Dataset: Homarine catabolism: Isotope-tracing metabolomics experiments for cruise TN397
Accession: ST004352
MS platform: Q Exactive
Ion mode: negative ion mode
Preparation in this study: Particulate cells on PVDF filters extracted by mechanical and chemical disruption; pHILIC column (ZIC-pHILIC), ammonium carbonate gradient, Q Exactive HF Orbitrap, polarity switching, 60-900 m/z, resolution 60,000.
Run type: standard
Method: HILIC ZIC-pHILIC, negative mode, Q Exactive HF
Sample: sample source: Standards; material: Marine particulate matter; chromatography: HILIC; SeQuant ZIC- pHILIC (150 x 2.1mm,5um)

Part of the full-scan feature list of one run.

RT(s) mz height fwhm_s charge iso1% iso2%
1291 192.078 4.1e4 7 - - -
1292 61.027 8.7e4 20 - - -
1292 146.046 6.6e4 58 - - -
1292 132.039 6.2e4 21 - - -
1292 141.066 6.0e4 44 - - -
1292 230.068 5.0e4 6 - - -
1292 207.088 4.6e4 25 - - -
1293 214.081 8.9e4 18 - - -
1293 164.057 6.6e4 37 - - -
1293 126.019 5.1e4 54 - - -
1293 88.039 4.4e4 12 - - -
1293 108.027 4.1e4 13 - - -
1295 100.003 1.2e5 28 - - -
1295 94.040 1.1e5 5 - - -
1296 110.024 1.3e5 71 - - -
1296 178.062 1.3e5 50 - - -
1296 137.940 1.0e5 90 - - -
1296 176.046 9.4e4 31 - - -
1296 196.062 7.5e4 8 - - -
1296 69.016 6.3e4 9 - - -
1296 212.236 4.7e4 5 - - -
1300 137.046 1.2e5 6 - - -
1302 107.037 7.8e4 12 - - -
1302 272.925 4.4e4 8 - - -
1305 99.055 6.8e4 50 - - -
1305 144.019 4.2e4 12 - - -
1306 104.024 1.4e5 8 - - -
1306 147.056 7.3e4 18 - - -
1306 171.138 6.7e4 33 - - -
1306 167.057 6.2e4 18 - - -
1306 200.057 5.9e4 8 - - -
1306 124.014 5.0e4 9 - - -
1307 111.019 3.2e5 73 - - -
1307 152.046 2.6e5 67 - - -
1307 113.035 2.5e5 24 - - -
1307 189.078 2.4e5 11 - - -
1307 166.061 1.8e5 11 - - -
1307 137.046 1.2e5 12 - - -
1307 135.067 9.9e4 19 - - -
1307 115.014 8.5e4 8 - - -
1307 119.035 8.2e4 20 - - -
1307 85.003 7.9e4 34 - - -
1307 96.019 7.9e4 53 - - -
1307 164.082 7.7e4 72 - - -
1307 165.041 6.5e4 112 - - -
1307 155.045 6.4e4 51 - - -
1307 153.030 6.1e4 9 - - -
1307 190.062 5.5e4 13 - - -
1307 134.046 5.0e4 7 - - -
1307 192.077 4.3e4 9 - - -
1308 205.159 5.4e4 6 - - -
1310 61.998 1.0e5 59 - - -
1311 172.051 6.3e4 32 - - -
1311 135.038 5.7e4 22 - - -
1311 119.048 5.6e4 8 - - -
1311 164.065 5.5e4 19 - - -
1311 185.046 5.4e4 16 - - -
1311 219.089 4.8e4 10 - - -
1312 101.023 4.7e5 22 - - -
1312 154.061 8.7e4 18 - - -
1312 61.004 7.6e4 12 - - -
1312 68.024 6.1e4 14 - - -
1312 114.055 5.3e4 36 - - -
1312 181.073 4.8e4 7 - - -
1313 116.024 3.3e5 17 - - -
1313 119.024 3.3e5 16 - - -
1313 146.035 2.1e5 6 - - -
1313 135.030 1.8e5 18 - - -
1313 173.083 1.8e5 10 - - -
1313 160.062 1.0e5 12 - - -
1313 93.020 5.9e4 19 - - -
1313 112.003 5.7e4 6 - - -
1313 241.084 5.5e4 9 - - -
1314 61.009 1.1e5 14 - - -
1314 157.011 6.1e4 113 - - -
1314 212.236 4.4e4 19 - - -
1314 61.018 5.2e5 7 - - -
1314 61.037 7.8e4 7 - - -
1314 136.014 4.8e4 52 - - -
1315 214.081 9.4e4 22 - - -
1316 116.927 1.9e5 56 - - -
1318 61.004 8.2e4 9 - - -
1318 115.006 5.6e4 10 - - -
1318 207.953 4.4e4 19 - - -
1318 188.954 4.3e4 9 - - -
1319 228.089 7.1e4 11 - - -
1319 85.003 4.7e4 5 - - -
1321 99.055 4.2e4 9 - - -
1322 211.912 6.5e4 16 - - -
1325 88.003 1.4e5 139 - - -
1327 131.043 5.2e4 17 - - -
1328 182.056 5.5e4 13 - - -
1329 94.004 1.5e5 21 - - -
1329 78.918 6.5e4 47 - - -
1329 203.093 6.4e4 34 - - -
1329 219.088 4.9e4 6 - - -
1329 218.068 4.7e4 11 - - -
1329 100.998 4.7e4 17 - - -
1329 132.039 4.2e4 6 - - -
1330 121.040 4.1e5 15 - - -
